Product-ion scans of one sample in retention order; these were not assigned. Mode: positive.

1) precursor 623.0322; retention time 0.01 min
351.962 : 11
352.943 : 12
354.944 : 11
393.970 : 32
413.979 : 25
415.970 : 30
455.987 : 25
457.979 : 10
475.993 : 14
477.989 : 52
540.006 : 100
541.014 : 19
558.014 : 38
623.032 : 84

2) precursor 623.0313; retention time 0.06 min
269.934 : 14
289.941 : 15
331.957 : 12
351.961 : 13
393.970 : 22
413.981 : 16
416.952 : 14
455.982 : 17
475.992 : 27
477.991 : 67
478.985 : 12
540.007 : 100
558.017 : 32
623.032 : 89

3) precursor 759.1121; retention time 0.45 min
103.055 : 5
121.065 : 54
122.070 : 14
138.090 : 15
152.057 : 5
175.113 : 5
182.076 : 9
476.560 : 7
540.024 : 3
622.030 : 100
622.141 : 8
622.938 : 4
623.032 : 17
625.036 : 4

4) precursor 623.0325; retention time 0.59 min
168.003 : 7
289.944 : 7
331.955 : 9
333.947 : 12
393.973 : 14
413.984 : 8
415.969 : 15
455.991 : 12
475.994 : 14
477.990 : 31
540.007 : 62
541.013 : 15
558.014 : 25
623.030 : 100

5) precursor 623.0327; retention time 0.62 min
333.000 : 6
333.950 : 8
393.970 : 29
413.980 : 9
415.974 : 11
455.992 : 15
457.982 : 9
475.990 : 10
477.989 : 21
478.980 : 6
540.007 : 100
541.011 : 10
558.018 : 18
623.032 : 75

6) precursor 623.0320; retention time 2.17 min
309.950 : 13
351.957 : 14
353.954 : 11
393.971 : 35
411.979 : 12
413.979 : 25
415.973 : 12
455.991 : 33
475.995 : 20
477.988 : 26
540.006 : 100
541.008 : 13
558.014 : 30
623.033 : 84

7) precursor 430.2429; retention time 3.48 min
99.042 : 23
115.041 : 24
136.074 : 17
159.065 : 55
164.928 : 13
191.123 : 13
216.123 : 100
217.084 : 13
234.036 : 15
244.123 : 13
250.045 : 16
255.156 : 14
268.136 : 12
336.081 : 13

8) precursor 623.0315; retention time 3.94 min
289.939 : 9
291.937 : 10
310.998 : 9
331.955 : 8
393.971 : 35
413.977 : 12
415.972 : 15
475.994 : 16
477.989 : 36
478.986 : 24
540.004 : 77
541.011 : 10
558.015 : 30
623.033 : 100

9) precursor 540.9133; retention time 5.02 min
200.951 : 20
202.952 : 28
210.065 : 53
274.031 : 20
352.946 : 88
353.946 : 19
354.946 : 100
355.947 : 25
379.033 : 90
380.039 : 21
381.031 : 96
382.029 : 33
538.922 : 26
540.913 : 47

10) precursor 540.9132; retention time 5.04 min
153.000 : 30
200.953 : 25
210.065 : 60
352.949 : 64
353.950 : 18
354.946 : 86
355.947 : 14
379.032 : 95
380.035 : 33
381.031 : 100
381.091 : 15
382.035 : 21
538.919 : 15
540.916 : 44

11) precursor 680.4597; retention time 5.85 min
131.000 : 31
151.009 : 35
169.017 : 33
201.113 : 42
244.117 : 43
247.039 : 33
419.968 : 32
453.245 : 38
456.918 : 33
491.059 : 40
562.469 : 33
589.035 : 34
595.232 : 36
680.467 : 100

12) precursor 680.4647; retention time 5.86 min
81.068 : 28
89.059 : 22
133.972 : 19
173.127 : 18
307.978 : 22
349.187 : 18
380.033 : 22
385.469 : 22
441.674 : 21
483.017 : 18
609.007 : 20
615.998 : 23
678.648 : 20
680.468 : 100

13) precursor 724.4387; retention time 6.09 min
133.083 : 12
240.019 : 15
305.086 : 11
307.211 : 12
316.807 : 15
356.041 : 13
427.313 : 15
435.861 : 12
437.197 : 100
438.195 : 79
439.199 : 34
462.104 : 15
529.065 : 14
531.991 : 15

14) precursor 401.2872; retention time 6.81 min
97.103 : 15
147.115 : 18
183.118 : 12
202.110 : 13
211.041 : 13
238.863 : 14
247.934 : 15
251.001 : 12
256.925 : 14
296.295 : 46
308.938 : 12
332.965 : 11
334.323 : 13
401.287 : 100

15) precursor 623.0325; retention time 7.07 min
283.015 : 15
287.948 : 14
341.306 : 26
351.956 : 25
393.966 : 17
413.975 : 30
415.976 : 15
421.228 : 14
443.249 : 31
456.008 : 13
477.990 : 27
540.004 : 67
541.006 : 16
623.034 : 100

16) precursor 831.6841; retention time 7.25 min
125.000 : 14
149.018 : 15
164.922 : 15
175.095 : 13
184.074 : 100
185.074 : 36
229.039 : 15
242.248 : 13
384.385 : 16
397.064 : 13
453.312 : 18
496.407 : 13
576.539 : 13
648.631 : 15

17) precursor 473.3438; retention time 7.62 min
189.018 : 14
213.076 : 26
227.139 : 14
239.121 : 19
242.291 : 14
254.132 : 19
262.261 : 15
262.880 : 12
272.995 : 16
309.099 : 12
363.173 : 15
420.229 : 13
471.389 : 12
473.346 : 100

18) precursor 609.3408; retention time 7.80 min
90.995 : 12
107.087 : 11
166.063 : 12
184.073 : 12
198.148 : 11
313.277 : 11
345.062 : 12
365.233 : 12
378.906 : 12
381.328 : 12
418.340 : 11
468.376 : 12
469.362 : 11
609.338 : 100

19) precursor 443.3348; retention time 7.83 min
151.005 : 6
213.160 : 7
261.135 : 8
283.267 : 12
300.281 : 11
340.313 : 10
340.340 : 10
341.239 : 6
366.335 : 11
426.175 : 6
441.114 : 7
441.365 : 8
441.412 : 7
443.334 : 100

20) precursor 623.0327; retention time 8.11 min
252.926 : 13
264.265 : 14
274.939 : 19
331.956 : 12
351.958 : 12
393.968 : 30
413.991 : 17
415.976 : 35
455.983 : 24
475.997 : 18
477.996 : 29
540.005 : 65
558.013 : 26
623.030 : 100

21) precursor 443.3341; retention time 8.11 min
123.116 : 12
130.998 : 8
144.073 : 10
161.090 : 17
184.079 : 14
205.122 : 5
257.142 : 10
260.095 : 8
268.312 : 12
387.255 : 6
399.247 : 11
400.347 : 13
407.009 : 11
443.334 : 100

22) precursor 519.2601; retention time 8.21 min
139.984 : 12
187.107 : 10
213.041 : 10
251.047 : 29
264.080 : 10
343.221 : 10
344.213 : 13
363.168 : 18
366.175 : 14
422.277 : 13
501.336 : 11
517.327 : 16
517.356 : 12
519.260 : 100

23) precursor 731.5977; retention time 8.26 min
124.998 : 13
129.127 : 10
163.140 : 10
166.073 : 11
184.071 : 100
185.073 : 32
258.163 : 10
260.164 : 16
297.241 : 11
307.114 : 11
309.106 : 12
591.534 : 39
592.540 : 21
609.325 : 10

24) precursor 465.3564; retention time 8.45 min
102.088 : 13
184.943 : 12
189.163 : 13
219.145 : 11
269.150 : 11
311.231 : 11
311.292 : 42
368.355 : 100
368.399 : 13
369.358 : 28
410.293 : 12
429.221 : 11
447.290 : 20
465.353 : 52

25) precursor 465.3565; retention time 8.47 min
89.060 : 10
102.090 : 10
184.952 : 9
209.151 : 11
225.748 : 12
240.156 : 10
249.188 : 11
311.295 : 48
328.326 : 17
350.716 : 10
353.233 : 11
368.353 : 100
369.352 : 18
465.355 : 30

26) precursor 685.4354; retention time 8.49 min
113.132 : 13
164.013 : 15
181.085 : 14
219.178 : 14
221.136 : 14
249.046 : 12
312.049 : 14
353.266 : 100
354.263 : 18
379.239 : 13
429.281 : 12
465.357 : 23
609.378 : 13
685.438 : 46

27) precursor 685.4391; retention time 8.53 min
133.081 : 13
205.107 : 12
277.295 : 12
327.252 : 14
328.321 : 13
339.160 : 13
353.266 : 100
354.272 : 28
511.212 : 12
552.333 : 14
553.328 : 12
568.456 : 14
590.532 : 13
685.434 : 59

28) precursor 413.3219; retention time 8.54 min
84.081 : 14
102.088 : 14
105.113 : 16
111.119 : 15
120.091 : 17
184.080 : 19
209.191 : 14
222.077 : 16
261.183 : 14
277.159 : 15
283.259 : 14
335.120 : 14
345.242 : 15
413.323 : 100

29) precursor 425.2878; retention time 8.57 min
113.089 : 15
124.998 : 20
137.134 : 19
138.064 : 15
179.129 : 15
184.077 : 18
192.130 : 15
195.126 : 15
231.171 : 17
251.045 : 14
251.162 : 16
285.246 : 16
327.311 : 16
425.288 : 100

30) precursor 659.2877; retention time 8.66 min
184.073 : 6
219.192 : 7
243.295 : 7
259.045 : 7
293.017 : 6
301.144 : 6
325.295 : 7
379.266 : 6
495.271 : 17
567.146 : 6
582.232 : 8
583.260 : 8
639.307 : 10
659.288 : 100

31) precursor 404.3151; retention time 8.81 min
120.079 : 100
121.969 : 27
125.004 : 31
125.062 : 29
135.125 : 48
182.087 : 27
184.075 : 50
184.887 : 31
189.006 : 32
236.130 : 29
251.071 : 36
264.047 : 34
264.262 : 34
345.206 : 40

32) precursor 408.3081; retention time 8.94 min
94.026 : 99
95.035 : 33
136.081 : 32
164.102 : 68
178.122 : 75
180.104 : 32
182.083 : 47
184.074 : 47
192.136 : 48
206.118 : 47
206.152 : 80
220.163 : 36
249.174 : 33
250.177 : 100

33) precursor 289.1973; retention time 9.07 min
88.073 : 10
119.069 : 10
130.062 : 15
146.058 : 9
147.066 : 34
159.068 : 9
160.072 : 10
172.085 : 9
175.062 : 100
176.065 : 23
186.053 : 14
188.069 : 32
229.096 : 10
287.185 : 9

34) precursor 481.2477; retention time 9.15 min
95.084 : 8
103.045 : 11
221.047 : 8
240.232 : 8
252.262 : 7
275.079 : 9
276.081 : 18
311.318 : 9
341.302 : 7
403.216 : 9
425.194 : 9
425.281 : 8
426.183 : 8
481.249 : 100

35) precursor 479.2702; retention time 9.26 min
195.062 : 9
202.169 : 11
240.223 : 12
258.160 : 11
295.219 : 13
321.235 : 11
349.232 : 9
405.235 : 12
408.716 : 14
416.671 : 15
440.000 : 8
441.202 : 10
476.290 : 11
479.267 : 100

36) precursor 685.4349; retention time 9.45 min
99.114 : 9
101.071 : 9
133.092 : 10
184.077 : 9
205.111 : 10
223.065 : 9
291.219 : 11
294.990 : 11
349.016 : 10
399.250 : 9
419.272 : 10
502.485 : 10
625.238 : 9
685.433 : 100

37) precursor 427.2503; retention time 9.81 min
164.983 : 87
179.000 : 85
180.979 : 100
183.067 : 22
194.994 : 98
196.972 : 27
198.987 : 31
210.992 : 28
213.008 : 53
214.987 : 72
216.997 : 29
229.000 : 83
247.064 : 46
281.068 : 28

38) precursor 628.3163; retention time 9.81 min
157.101 : 7
203.120 : 8
242.842 : 8
266.271 : 7
270.243 : 8
272.263 : 7
309.116 : 8
371.275 : 8
434.728 : 7
441.216 : 13
497.281 : 100
498.279 : 39
499.287 : 18
628.312 : 26

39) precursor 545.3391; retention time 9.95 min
176.209 : 11
227.044 : 20
251.046 : 46
269.796 : 12
307.109 : 69
308.116 : 23
309.118 : 12
363.170 : 100
364.175 : 35
375.159 : 11
377.190 : 13
419.235 : 49
419.308 : 10
431.227 : 16

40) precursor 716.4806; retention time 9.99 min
87.041 : 40
117.090 : 25
140.021 : 19
145.088 : 37
175.129 : 17
184.074 : 61
200.123 : 30
203.130 : 62
204.132 : 27
233.175 : 25
575.501 : 67
576.501 : 19
577.516 : 100
578.519 : 41

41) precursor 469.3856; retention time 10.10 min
180.029 : 10
208.128 : 12
211.130 : 10
215.952 : 10
223.088 : 9
225.159 : 10
254.249 : 10
275.263 : 11
277.149 : 11
313.285 : 11
338.362 : 10
384.334 : 14
467.351 : 11
469.384 : 100

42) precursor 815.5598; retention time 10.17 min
117.089 : 12
118.090 : 15
157.101 : 13
184.073 : 100
185.072 : 14
186.125 : 21
233.174 : 16
311.216 : 14
316.693 : 13
634.615 : 18
649.513 : 13
796.667 : 14
797.671 : 19
815.548 : 16

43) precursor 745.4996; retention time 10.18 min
80.946 : 25
117.086 : 30
145.086 : 43
200.122 : 34
203.126 : 50
207.146 : 20
217.084 : 21
217.163 : 23
233.177 : 41
261.169 : 29
438.783 : 22
604.539 : 20
605.549 : 100
631.518 : 22

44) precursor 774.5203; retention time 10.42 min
87.044 : 47
99.078 : 29
117.091 : 63
175.132 : 32
184.070 : 79
203.128 : 100
218.149 : 19
233.171 : 45
260.166 : 22
261.171 : 24
319.208 : 26
440.287 : 21
465.347 : 19
617.511 : 20

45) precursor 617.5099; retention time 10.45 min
165.048 : 36
175.037 : 33
218.228 : 27
250.976 : 31
264.273 : 44
282.279 : 30
339.284 : 30
459.262 : 27
477.986 : 33
540.008 : 100
558.006 : 43
573.360 : 28
615.576 : 47
617.514 : 66

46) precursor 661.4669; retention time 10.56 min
97.101 : 13
125.125 : 13
133.090 : 18
196.102 : 12
264.268 : 24
278.349 : 16
405.225 : 38
405.290 : 13
408.431 : 14
488.842 : 12
533.326 : 13
551.319 : 19
607.385 : 14
661.466 : 100

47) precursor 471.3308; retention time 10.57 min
83.094 : 16
122.097 : 17
144.080 : 15
165.124 : 18
180.991 : 17
201.043 : 15
251.045 : 21
269.861 : 19
305.090 : 15
312.263 : 14
341.214 : 15
468.381 : 16
469.345 : 18
471.332 : 100

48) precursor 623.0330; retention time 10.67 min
264.271 : 43
289.947 : 22
331.960 : 25
351.959 : 27
393.977 : 21
413.976 : 26
455.987 : 39
475.992 : 39
477.988 : 46
540.005 : 86
540.081 : 21
558.012 : 62
620.375 : 40
623.035 : 100

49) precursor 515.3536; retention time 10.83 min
121.101 : 10
191.170 : 14
240.275 : 11
240.860 : 12
275.273 : 10
286.984 : 10
289.796 : 11
369.232 : 12
381.794 : 10
408.777 : 11
450.359 : 11
469.321 : 13
513.338 : 11
515.353 : 100

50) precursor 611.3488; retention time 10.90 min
80.944 : 10
136.086 : 10
199.103 : 11
227.139 : 10
263.199 : 16
313.181 : 100
314.180 : 18
316.201 : 10
353.106 : 11
553.389 : 49
554.392 : 47
607.438 : 12
609.340 : 38
609.503 : 12

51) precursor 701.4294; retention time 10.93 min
115.075 : 15
119.089 : 16
173.073 : 15
184.075 : 41
185.076 : 15
264.267 : 59
265.271 : 56
266.272 : 19
332.291 : 17
502.492 : 19
520.514 : 32
664.606 : 17
682.555 : 19
701.431 : 100

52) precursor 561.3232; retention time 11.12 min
160.118 : 13
181.947 : 13
264.273 : 23
282.281 : 27
299.314 : 16
310.312 : 16
353.166 : 14
371.149 : 13
395.249 : 13
515.324 : 14
526.402 : 13
559.376 : 41
559.517 : 79
561.324 : 100

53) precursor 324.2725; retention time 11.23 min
109.098 : 11
112.019 : 14
122.092 : 13
168.080 : 11
186.057 : 10
186.219 : 11
196.116 : 12
209.122 : 10
225.085 : 11
226.086 : 9
245.097 : 9
281.308 : 12
288.684 : 10
324.273 : 100

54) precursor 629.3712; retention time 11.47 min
143.146 : 13
147.116 : 11
243.295 : 9
261.154 : 10
313.208 : 13
317.207 : 10
318.216 : 13
417.239 : 10
437.272 : 12
447.259 : 10
497.284 : 11
513.447 : 10
627.448 : 10
629.371 : 100

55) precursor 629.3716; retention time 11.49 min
90.975 : 13
99.076 : 15
101.068 : 12
233.905 : 13
243.133 : 14
317.206 : 13
331.975 : 12
513.258 : 13
553.406 : 12
583.384 : 13
609.471 : 13
627.311 : 14
627.522 : 13
629.372 : 100

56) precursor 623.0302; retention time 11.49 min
178.093 : 22
264.268 : 49
393.965 : 32
415.968 : 48
439.205 : 33
477.993 : 33
495.259 : 73
540.005 : 60
541.009 : 48
551.333 : 49
619.395 : 33
620.359 : 31
621.383 : 21
623.032 : 100

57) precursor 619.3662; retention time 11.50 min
255.226 : 20
264.266 : 18
309.941 : 19
315.188 : 20
395.963 : 18
475.993 : 25
477.989 : 33
478.979 : 19
540.007 : 56
541.018 : 30
573.397 : 18
601.991 : 20
617.406 : 23
619.361 : 100

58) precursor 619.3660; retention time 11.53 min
111.117 : 27
211.188 : 33
248.977 : 28
250.938 : 29
287.941 : 27
289.947 : 30
371.980 : 28
476.759 : 31
477.986 : 41
540.003 : 62
558.013 : 60
616.761 : 32
617.581 : 33
619.366 : 100

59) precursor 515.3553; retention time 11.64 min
134.090 : 16
135.118 : 14
163.110 : 16
226.992 : 15
233.222 : 14
245.134 : 15
256.265 : 18
283.276 : 14
304.305 : 14
376.225 : 14
400.352 : 16
469.313 : 18
512.516 : 14
515.353 : 100

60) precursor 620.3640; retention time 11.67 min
264.269 : 91
279.159 : 28
413.995 : 30
414.956 : 28
433.991 : 28
455.980 : 62
478.995 : 26
540.008 : 100
558.026 : 42
573.362 : 27
574.350 : 27
617.528 : 30
618.598 : 44
620.363 : 43

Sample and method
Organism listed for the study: Homo sapiens
Mass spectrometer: maXis
Preparation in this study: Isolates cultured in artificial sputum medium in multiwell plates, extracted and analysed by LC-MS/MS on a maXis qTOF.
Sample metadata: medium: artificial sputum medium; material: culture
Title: CF Strains ASM Media
Accession: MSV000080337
